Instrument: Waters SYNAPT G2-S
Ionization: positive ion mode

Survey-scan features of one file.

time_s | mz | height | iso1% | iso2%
341 | 373.147 | 2.2e3 | - | -
346 | 311.146 | 2.7e3 | - | -
346 | 211.132 | 1.3e3 | - | -
346 | 415.158 | 1.0e3 | - | -
346 | 217.105 | 4.8e2 | - | -
349 | 231.101 | 3.9e3 | - | -
349 | 261.110 | 2.2e3 | - | -
349 | 149.060 | 1.4e3 | - | -
349 | 530.250 | 1.2e3 | - | -
349 | 421.148 | 9.4e2 | - | -
349 | 239.128 | 8.3e2 | - | -
353 | 185.133 | 3.9e3 | - | -
353 | 596.190 | 2.8e3 | - | -
353 | 215.144 | 2.3e3 | - | -
353 | 473.199 | 1.8e3 | - | -
358 | 245.117 | 4.0e3 | - | -
358 | 201.128 | 3.2e3 | - | -
358 | 187.112 | 3.0e3 | - | -
358 | 505.206 | 2.9e3 | - | -
358 | 327.167 | 2.6e3 | - | -
358 | 205.123 | 1.7e3 | - | -
358 | 261.074 | 1.4e3 | - | -
358 | 175.075 | 1.3e3 | - | -
358 | 449.140 | 9.2e2 | - | -
361 | 385.147 | 3.9e3 | - | -
361 | 413.215 | 3.7e3 | - | -
361 | 324.181 | 3.5e3 | - | -
361 | 467.188 | 3.2e3 | - | -
361 | 499.214 | 3.0e3 | - | -
361 | 433.146 | 1.6e3 | - | -
361 | 236.169 | 1.2e3 | - | -
366 | 523.253 | 3.1e3 | - | -
366 | 107.086 | 3.0e3 | - | -
366 | 223.132 | 2.2e3 | - | -
366 | 379.173 | 2.0e3 | - | -
366 | 171.080 | 1.5e3 | - | -
366 | 179.070 | 1.3e3 | - | -
366 | 159.081 | 1.1e3 | - | -
370 | 233.154 | 3.7e3 | - | -
370 | 219.138 | 3.7e3 | - | -
370 | 133.102 | 3.5e3 | - | -
370 | 203.143 | 2.2e3 | - | -
370 | 371.167 | 2.0e3 | - | -
375 | 205.159 | 3.6e3 | - | -
375 | 371.259 | 3.5e3 | - | -
375 | 187.148 | 3.4e3 | - | -
375 | 397.255 | 3.0e3 | - | -
375 | 396.240 | 2.7e3 | - | -
375 | 239.164 | 2.5e3 | - | -
375 | 293.173 | 2.4e3 | - | -
375 | 194.118 | 1.5e3 | - | -
375 | 367.209 | 1.4e3 | - | -
375 | 213.127 | 1.0e3 | - | -
378 | 281.136 | 3.7e3 | - | -
378 | 342.227 | 3.6e3 | - | -
378 | 362.200 | 2.9e3 | - | -
378 | 165.070 | 2.9e3 | - | -
378 | 118.066 | 2.7e3 | - | -
378 | 527.245 | 2.7e3 | - | -
378 | 395.169 | 2.4e3 | - | -
378 | 232.997 | 2.1e3 | - | -
378 | 171.117 | 1.9e3 | - | -
378 | 225.164 | 1.2e3 | - | -
378 | 507.219 | 1.2e3 | - | -
382 | 139.112 | 3.5e3 | - | -
382 | 335.146 | 3.0e3 | - | -
382 | 137.060 | 2.7e3 | - | -
382 | 339.178 | 2.7e3 | - | -
382 | 175.112 | 2.7e3 | - | -
382 | 410.268 | 2.3e3 | - | -
382 | 297.184 | 2.2e3 | - | -
382 | 319.152 | 2.1e3 | - | -
382 | 305.211 | 1.5e3 | - | -
382 | 179.107 | 1.5e3 | - | -
387 | 351.142 | 4.0e3 | - | -
387 | 441.171 | 3.9e3 | - | -
387 | 233.117 | 3.8e3 | - | -
387 | 353.156 | 3.8e3 | - | -
387 | 351.214 | 3.6e3 | - | -
387 | 395.240 | 3.1e3 | - | -
387 | 321.168 | 2.9e3 | - | -
387 | 399.162 | 2.9e3 | - | -
387 | 479.187 | 2.7e3 | - | -
387 | 557.292 | 2.5e3 | - | -
387 | 735.358 | 2.3e3 | - | -
387 | 291.157 | 2.1e3 | - | -
387 | 335.184 | 1.9e3 | - | -
387 | 307.151 | 1.8e3 | - | -
387 | 161.060 | 1.6e3 | - | -
387 | 259.132 | 1.6e3 | - | -
387 | 163.112 | 1.6e3 | - | -
387 | 189.127 | 1.4e3 | - | -
387 | 499.248 | 1.2e3 | - | -
387 | 207.138 | 1.1e3 | - | -
390 | 400.269 | 3.9e3 | - | -
390 | 481.203 | 3.9e3 | - | -
390 | 411.234 | 3.7e3 | - | -
390 | 395.204 | 3.6e3 | - | -
390 | 277.178 | 3.6e3 | - | -
390 | 425.177 | 3.2e3 | - | -
390 | 427.193 | 3.0e3 | - | -
390 | 221.154 | 2.9e3 | - | -
390 | 259.168 | 2.8e3 | - | -
390 | 247.169 | 2.7e3 | - | -
390 | 397.183 | 2.5e3 | - | -
390 | 337.162 | 2.4e3 | - | -
390 | 241.195 | 1.8e3 | - | -
390 | 249.148 | 1.7e3 | - | -
390 | 173.096 | 1.6e3 | - | -
390 | 191.144 | 1.4e3 | - | -
390 | 497.199 | 1.4e3 | - | -
390 | 351.178 | 1.4e3 | - | -
390 | 229.158 | 1.1e3 | - | -
395 | 263.163 | 3.5e3 | - | -
395 | 314.175 | 3.4e3 | - | -
395 | 327.144 | 2.2e3 | - | -
395 | 429.209 | 2.2e3 | - | -
395 | 305.136 | 2.0e3 | - | -
395 | 553.260 | 1.6e3 | - | -
395 | 333.205 | 1.6e3 | - | -
395 | 555.276 | 1.4e3 | - | -
395 | 243.138 | 1.3e3 | - | -
399 | 153.128 | 3.7e3 | - | -
399 | 433.183 | 3.7e3 | - | -
399 | 301.143 | 2.4e3 | - | -
399 | 215.106 | 2.4e3 | - | -
399 | 381.189 | 2.2e3 | - | -
399 | 393.188 | 2.2e3 | - | -
399 | 175.149 | 2.1e3 | - | -
399 | 531.218 | 2.1e3 | - | -
399 | 315.195 | 1.4e3 | - | -
404 | 379.245 | 3.9e3 | - | -
404 | 271.169 | 3.9e3 | - | -
404 | 213.146 | 3.5e3 | - | -
404 | 407.204 | 3.4e3 | - | -
404 | 138.055 | 2.9e3 | - | -
404 | 193.122 | 2.7e3 | - | -
404 | 249.185 | 2.5e3 | - | -
404 | 295.188 | 2.2e3 | - | -
404 | 539.280 | 2.0e3 | - | -
404 | 203.107 | 1.7e3 | - | -
404 | 251.163 | 1.5e3 | - | -
404 | 361.163 | 1.4e3 | - | -
404 | 345.170 | 8.8e2 | - | -
408 | 363.178 | 4.1e3 | - | -
408 | 183.119 | 3.8e3 | - | -
408 | 173.133 | 3.3e3 | - | -
408 | 519.254 | 3.2e3 | - | -
408 | 393.224 | 3.2e3 | - | -
408 | 141.019 | 3.1e3 | - | -
408 | 353.194 | 3.0e3 | - | -
408 | 309.168 | 3.0e3 | - | -
408 | 217.159 | 2.8e3 | - | -
408 | 177.128 | 2.7e3 | - | -
408 | 375.213 | 2.5e3 | - | -
408 | 384.273 | 2.4e3 | - | -
408 | 409.219 | 1.9e3 | - | -
408 | 347.183 | 1.8e3 | - | -
408 | 261.185 | 1.8e3 | - | -
408 | 429.244 | 1.3e3 | - | -
408 | 337.198 | 1.1e3 | - | -
411 | 319.189 | 3.9e3 | - | -
411 | 531.291 | 3.9e3 | - | -
411 | 391.209 | 3.8e3 | - | -
411 | 349.198 | 3.8e3 | - | -
411 | 509.234 | 3.6e3 | - | -
411 | 323.183 | 3.6e3 | - | -
411 | 375.177 | 3.1e3 | - | -
411 | 273.185 | 3.1e3 | - | -
411 | 425.214 | 2.8e3 | - | -
411 | 495.219 | 2.6e3 | - | -
411 | 195.138 | 2.2e3 | - | -
411 | 419.240 | 2.1e3 | - | -
411 | 417.223 | 2.1e3 | - | -
411 | 381.261 | 1.8e3 | - | -
411 | 309.203 | 1.5e3 | - | -
411 | 321.206 | 1.4e3 | - | -
411 | 389.194 | 1.3e3 | - | -
411 | 381.225 | 1.1e3 | - | -
411 | 403.247 | 1.1e3 | - | -
411 | 493.240 | 1.0e3 | - | -
416 | 317.173 | 3.9e3 | - | -
416 | 149.133 | 3.3e3 | - | -
416 | 541.297 | 2.1e3 | - | -
416 | 421.219 | 1.9e3 | - | -
416 | 251.200 | 1.4e3 | - | -
416 | 293.209 | 1.1e3 | - | -
420 | 215.180 | 3.8e3 | - | -
420 | 261.146 | 3.3e3 | - | -
420 | 261.110 | 3.2e3 | - | -
420 | 449.253 | 2.5e3 | - | -
420 | 567.275 | 2.1e3 | - | -
420 | 467.224 | 1.9e3 | - | -
420 | 611.375 | 1.6e3 | - | -
420 | 317.135 | 1.5e3 | - | -
420 | 457.238 | 1.4e3 | - | -
420 | 335.220 | 1.3e3 | - | -
420 | 363.215 | 1.2e3 | - | -
425 | 479.224 | 3.9e3 | - | -
425 | 277.216 | 3.2e3 | - | -
425 | 537.265 | 3.1e3 | - | -
425 | 517.240 | 2.7e3 | - | -
425 | 523.287 | 2.7e3 | - | -
425 | 319.226 | 1.6e3 | - | -
425 | 435.236 | 1.5e3 | - | -
425 | 453.247 | 1.3e3 | - | -
425 | 229.195 | 8.5e2 | - | -
425 | 633.355 | 7.8e2 | - | -
425 | 414.268 | 7.5e2 | - | -
425 | 125.987 | 7.0e2 | - | -
428 | 321.258 | 3.6e3 | - | -
428 | 377.229 | 2.3e3 | - | -
428 | 397.309 | 1.7e3 | - | -
428 | 140.069 | 1.7e3 | - | -
428 | 471.257 | 8.6e2 | - | -
428 | 229.158 | 8.2e2 | - | -
428 | 591.277 | 7.5e2 | - | -
428 | 271.242 | 6.0e2 | - | -
428 | 190.934 | 4.8e2 | - | -
433 | 437.252 | 3.8e3 | - | -
433 | 213.164 | 2.3e3 | - | -
433 | 153.069 | 1.8e3 | - | -
433 | 267.194 | 1.3e3 | - | -
433 | 225.164 | 1.2e3 | - | -
433 | 197.132 | 1.1e3 | - | -
433 | 439.228 | 1.1e3 | - | -
433 | 191.180 | 1.1e3 | - | -
433 | 401.229 | 9.9e2 | - | -
433 | 365.232 | 7.6e2 | - | -
433 | 375.253 | 6.1e2 | - | -
433 | 359.218 | 5.4e2 | - | -
437 | 607.281 | 3.5e3 | - | -
437 | 257.226 | 2.3e3 | - | -
437 | 339.177 | 2.2e3 | - | -
437 | 471.249 | 2.1e3 | - | -
437 | 279.193 | 1.3e3 | - | -
437 | 195.913 | 7.0e2 | - | -
437 | 505.276 | 6.0e2 | - | -
440 | 515.223 | 3.2e3 | - | -
440 | 495.255 | 2.3e3 | - | -
445 | 465.207 | 3.4e3 | - | -
445 | 464.281 | 1.1e3 | 49 | -
445 | 481.279 | 9.0e2 | - | -
445 | 527.317 | 5.7e2 | - | -
448 | 356.278 | 1.8e3 | - | -
448 | 507.255 | 1.5e3 | - | -
448 | 441.185 | 8.8e2 | - | -
448 | 504.274 | 4.9e2 | - | -
453 | 405.224 | 3.0e3 | - | -
453 | 397.182 | 1.1e3 | - | -
453 | 497.271 | 9.7e2 | - | -
453 | 371.161 | 6.0e2 | - | -
453 | 463.228 | 4.8e2 | - | -
457 | 403.207 | 5.5e2 | - | -
457 | 495.290 | 5.4e2 | - | -
457 | 352.252 | 4.3e2 | - | -
457 | 471.292 | 4.1e2 | - | -
457 | 343.187 | 4.0e2 | - | -
457 | 303.194 | 3.3e2 | - | -
457 | 287.160 | 3.1e2 | - | -
461 | 615.350 | 1.7e3 | - | -
461 | 491.260 | 1.2e3 | 43 | -
461 | 423.198 | 7.2e2 | - | -
465 | 350.254 | 1.8e3 | - | -
465 | 355.264 | 1.4e3 | - | -
465 | 407.205 | 1.2e3 | - | -
465 | 447.235 | 1.2e3 | - | -
465 | 117.960 | 9.8e2 | - | -
465 | 351.255 | 8.5e2 | - | -
465 | 363.252 | 6.0e2 | - | -
465 | 507.294 | 5.3e2 | - | -
465 | 140.994 | 5.2e2 | - | -
465 | 193.131 | 2.6e2 | - | -
465 | 195.088 | 2.5e2 | - | -
468 | 421.219 | 3.5e3 | - | -
468 | 443.202 | 2.3e3 | - | -
468 | 205.195 | 8.7e2 | - | -
468 | 259.168 | 6.7e2 | - | -
468 | 497.309 | 3.5e2 | - | -
473 | 185.116 | 3.8e2 | - | -
476 | 337.200 | 2.3e2 | - | -
476 | 125.072 | 1.6e2 | - | -
481 | 115.965 | 2.1e3 | - | -
481 | 345.204 | 1.3e3 | - | -
481 | 293.209 | 5.9e2 | - | -
481 | 457.217 | 5.1e2 | - | -
481 | 288.921 | 3.6e2 | - | -
481 | 101.959 | 2.1e2 | - | -
485 | 102.955 | 6.2e2 | - | -
489 | 375.214 | 3.3e3 | - | -
489 | 255.211 | 1.1e3 | - | -
489 | 414.265 | 3.4e2 | - | -
489 | 215.890 | 3.0e2 | - | -
489 | 265.180 | 2.8e2 | - | -
489 | 268.298 | 2.7e2 | - | -
489 | 138.982 | 2.1e2 | - | -
489 | 137.964 | 1.7e2 | - | -
493 | 367.245 | 1.0e3 | - | -
493 | 663.334 | 5.2e2 | - | -
493 | 143.960 | 4.1e2 | - | -
493 | 125.083 | 3.9e2 | - | -
493 | 619.312 | 2.8e2 | - | -
493 | 361.233 | 2.7e2 | - | -
493 | 331.210 | 2.6e2 | - | -
496 | 141.984 | 2.1e3 | - | -
496 | 436.345 | 1.3e3 | 25 | -
496 | 249.183 | 1.0e3 | - | -
496 | 112.967 | 3.9e2 | - | -
501 | 304.300 | 1.4e3 | - | -
501 | 140.069 | 8.4e2 | - | -
501 | 321.202 | 5.7e2 | - | -
501 | 333.200 | 2.6e2 | - | -
501 | 221.161 | 2.1e2 | - | -
501 | 240.232 | 1.8e2 | - | -
504 | 100.511 | 8.0e2 | - | -
504 | 665.446 | 4.9e2 | - | -
504 | 119.958 | 2.4e2 | - | -
504 | 135.971 | 2.0e2 | - | -
504 | 286.206 | 1.6e2 | - | -
509 | 235.169 | 4.0e3 | - | -
509 | 445.313 | 2.1e3 | - | -
509 | 289.154 | 2.0e3 | - | -
509 | 287.197 | 8.0e2 | - | -
513 | 360.361 | 1.7e3 | - | -
513 | 263.199 | 8.2e2 | - | -
513 | 108.069 | 2.5e2 | - | -
513 | 221.115 | 2.0e2 | - | -
513 | 285.132 | 2.0e2 | - | -
513 | 107.061 | 1.8e2 | - | -
517 | 335.220 | 3.5e3 | - | -
517 | 381.110 | 2.9e3 | - | -
517 | 385.177 | 1.0e3 | - | -
517 | 163.076 | 7.2e2 | - | -
517 | 401.147 | 3.2e2 | - | -
517 | 322.271 | 3.1e2 | - | -
517 | 167.987 | 2.7e2 | - | -
521 | 100.958 | 2.5e3 | - | -
521 | 124.965 | 1.5e3 | - | -
521 | 395.239 | 1.3e3 | - | -
521 | 126.960 | 8.0e2 | - | -
521 | 473.307 | 6.9e2 | - | -
521 | 329.209 | 6.4e2 | - | -
521 | 415.265 | 5.6e2 | - | -
521 | 132.056 | 4.4e2 | - | -
521 | 143.981 | 4.0e2 | - | -
521 | 101.965 | 3.7e2 | - | -
524 | 405.261 | 1.7e3 | - | -
524 | 361.234 | 1.5e3 | - | -
524 | 279.192 | 1.4e3 | - | -
524 | 537.312 | 1.2e3 | - | -
524 | 561.358 | 1.0e3 | - | -
524 | 517.332 | 7.8e2 | - | -
524 | 194.119 | 5.9e2 | - | -
524 | 143.960 | 5.0e2 | - | -
524 | 311.199 | 4.3e2 | - | -
524 | 317.209 | 4.1e2 | - | -
529 | 317.117 | 3.2e3 | - | -
529 | 149.024 | 2.3e3 | - | -
529 | 133.064 | 1.4e3 | - | -
529 | 277.214 | 8.8e2 | - | -
529 | 126.961 | 4.8e2 | - | -
529 | 478.279 | 4.1e2 | - | -
532 | 529.315 | 1.7e3 | - | -
532 | 508.383 | 7.6e2 | - | -
532 | 174.091 | 5.4e2 | - | -
532 | 353.173 | 2.4e2 | - | -
537 | 165.992 | 5.1e2 | - | -
537 | 120.081 | 3.2e2 | - | -
537 | 133.975 | 2.8e2 | - | -
537 | 169.035 | 2.8e2 | - | -
541 | 327.251 | 2.1e3 | - | -
541 | 345.237 | 1.1e3 | - | -
541 | 399.271 | 9.7e2 | - | -
541 | 415.301 | 7.4e2 | - | -
541 | 247.242 | 7.1e2 | - | -
541 | 321.241 | 5.3e2 | - | -
541 | 229.156 | 4.9e2 | - | -
541 | 156.080 | 2.1e2 | - | -
545 | 507.328 | 2.1e3 | - | -
545 | 550.431 | 1.8e3 | 41 | 18
545 | 282.279 | 1.7e3 | - | -
545 | 619.437 | 8.0e2 | - | -
545 | 282.220 | 5.8e2 | - | -
545 | 383.186 | 3.7e2 | - | -
545 | 338.107 | 2.1e2 | - | -
549 | 363.250 | 3.5e3 | - | -
549 | 400.216 | 2.3e2 | - | -
552 | 383.182 | 4.5e2 | - | -
552 | 329.192 | 3.9e2 | - | -
552 | 164.930 | 3.5e2 | - | -
557 | 305.246 | 9.7e2 | - | -
557 | 677.477 | 7.8e2 | - | -
557 | 443.297 | 5.4e2 | - | -
557 | 575.410 | 4.5e2 | - | -
557 | 307.226 | 3.8e2 | - | -
561 | 445.292 | 2.3e3 | - | -
561 | 313.214 | 2.1e3 | - | -
561 | 374.302 | 1.1e3 | - | -
561 | 517.370 | 9.4e2 | - | -
561 | 195.122 | 6.9e2 | - | -
